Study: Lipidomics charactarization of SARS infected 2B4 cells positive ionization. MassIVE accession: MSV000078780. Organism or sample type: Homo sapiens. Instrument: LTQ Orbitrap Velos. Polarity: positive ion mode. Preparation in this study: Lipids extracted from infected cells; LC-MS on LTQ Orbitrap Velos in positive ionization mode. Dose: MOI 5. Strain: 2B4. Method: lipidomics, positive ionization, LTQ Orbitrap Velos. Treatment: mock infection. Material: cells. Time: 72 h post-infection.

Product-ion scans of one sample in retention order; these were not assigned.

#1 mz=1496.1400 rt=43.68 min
peaks = {1437.203: 13, 945.762: 4, 944.792: 6, 776.617: 10, 775.665: 16, 774.722: 5, 762.614: 52, 761.612: 100, 760.605: 59, 750.690: 9, 749.606: 13, 748.607: 10, 736.611: 43, 735.596: 88, 734.618: 53}

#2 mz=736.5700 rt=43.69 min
peaks = {186.016: 13, 185.027: 31, 184.015: 100}

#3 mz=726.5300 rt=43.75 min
peaks = {708.560: 12, 585.562: 100, 390.274: 25, 366.257: 15, 365.258: 27, 364.250: 19, 363.272: 6, 362.273: 8, 361.272: 4, 337.270: 5}

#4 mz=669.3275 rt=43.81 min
peaks = {652.222: 100, 339.988: 24, 295.250: 80, 277.327: 7}

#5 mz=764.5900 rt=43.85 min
peaks = {705.481: 5, 623.548: 26, 609.572: 7, 187.032: 13, 186.022: 51, 185.014: 47, 184.012: 100}

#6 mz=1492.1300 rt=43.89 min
peaks = {1433.115: 8, 944.782: 5, 943.694: 11, 915.789: 5, 786.617: 19, 774.620: 15, 761.614: 9, 760.604: 92, 758.582: 6, 746.634: 14, 734.616: 4, 732.614: 100, 731.777: 9, 706.599: 19}

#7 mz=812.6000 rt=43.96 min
peaks = {627.548: 15, 184.987: 15, 183.997: 100}

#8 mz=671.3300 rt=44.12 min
peaks = {654.203: 100, 342.073: 13, 341.058: 7, 339.962: 6, 297.307: 19, 296.259: 21, 295.271: 55, 277.318: 5}

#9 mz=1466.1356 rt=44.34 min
peaks = {1407.067: 6, 944.686: 5, 943.685: 12, 774.630: 15, 761.621: 8, 760.613: 83, 734.603: 11, 732.601: 16, 720.628: 11, 706.598: 100, 705.600: 5}

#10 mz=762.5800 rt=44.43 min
peaks = {378.288: 8, 186.017: 11, 185.036: 30, 184.054: 100}

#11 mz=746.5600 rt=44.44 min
peaks = {703.493: 15, 605.578: 44, 604.598: 5, 577.565: 7, 185.008: 7, 184.046: 100}

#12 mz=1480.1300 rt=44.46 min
peaks = {1421.208: 17, 945.703: 10, 776.655: 6, 775.605: 11, 774.573: 24, 762.581: 40, 761.590: 63, 760.598: 90, 748.704: 12, 746.697: 23, 745.659: 6, 734.641: 38, 733.678: 14, 732.562: 14, 720.573: 100, 719.597: 82, 718.592: 53, 706.592: 12}
